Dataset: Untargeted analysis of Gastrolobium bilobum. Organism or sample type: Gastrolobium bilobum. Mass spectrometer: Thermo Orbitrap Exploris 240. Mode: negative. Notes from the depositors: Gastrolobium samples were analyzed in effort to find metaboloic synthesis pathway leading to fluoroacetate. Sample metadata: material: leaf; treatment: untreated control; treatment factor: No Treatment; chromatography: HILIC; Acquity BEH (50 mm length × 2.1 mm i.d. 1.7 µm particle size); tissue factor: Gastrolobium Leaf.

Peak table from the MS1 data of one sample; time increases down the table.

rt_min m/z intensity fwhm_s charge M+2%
2.49 225.897 1.1e5 1 - -
2.49 285.909 1.0e5 1 - -
2.49 100.905 1.0e5 1 - -
2.49 206.973 7.9e4 1 - -
2.49 303.912 7.5e4 1 - -
2.49 184.890 6.7e4 1 - -
2.49 323.897 6.4e4 1 - -
2.49 187.889 5.8e4 2 - -
2.49 452.839 4.7e4 1 - -
2.49 246.960 4.6e4 1 - -
2.49 207.919 4.2e5 1 - -
2.49 172.868 2.7e5 1 - -
2.49 182.897 2.0e5 1 - -
2.49 199.887 1.2e5 1 - -
2.49 372.896 1.0e5 1 - -
2.49 450.839 9.7e4 1 - -
2.49 302.913 8.2e4 1 - -
2.49 239.903 6.5e4 1 - -
2.49 334.864 6.3e4 3 - -
2.49 183.003 5.8e4 3 - -
2.49 308.864 4.6e4 1 - -
2.49 197.890 3.8e5 2 - -
2.49 187.861 1.1e5 2 - -
2.49 126.881 8.4e4 2 - -
2.49 189.858 7.7e4 2 - -
2.49 188.888 6.8e4 1 - -
2.49 128.878 6.5e4 2 - -
2.49 160.893 5.5e4 1 - -
2.49 182.975 5.1e4 1 - -
2.49 189.889 4.5e4 2 - -
2.49 162.839 1.0e5 2 - -
2.49 160.842 8.1e4 1 - -
2.49 214.880 5.6e4 3 - -
2.50 310.865 9.7e4 1 - -
2.50 112.937 6.6e4 1 - -
2.50 187.942 3.5e5 1 - -
2.50 289.024 3.2e5 1 - -
2.50 314.864 2.4e5 1 - -
2.50 97.959 1.7e5 1 - -
2.50 314.876 1.6e5 1 - -
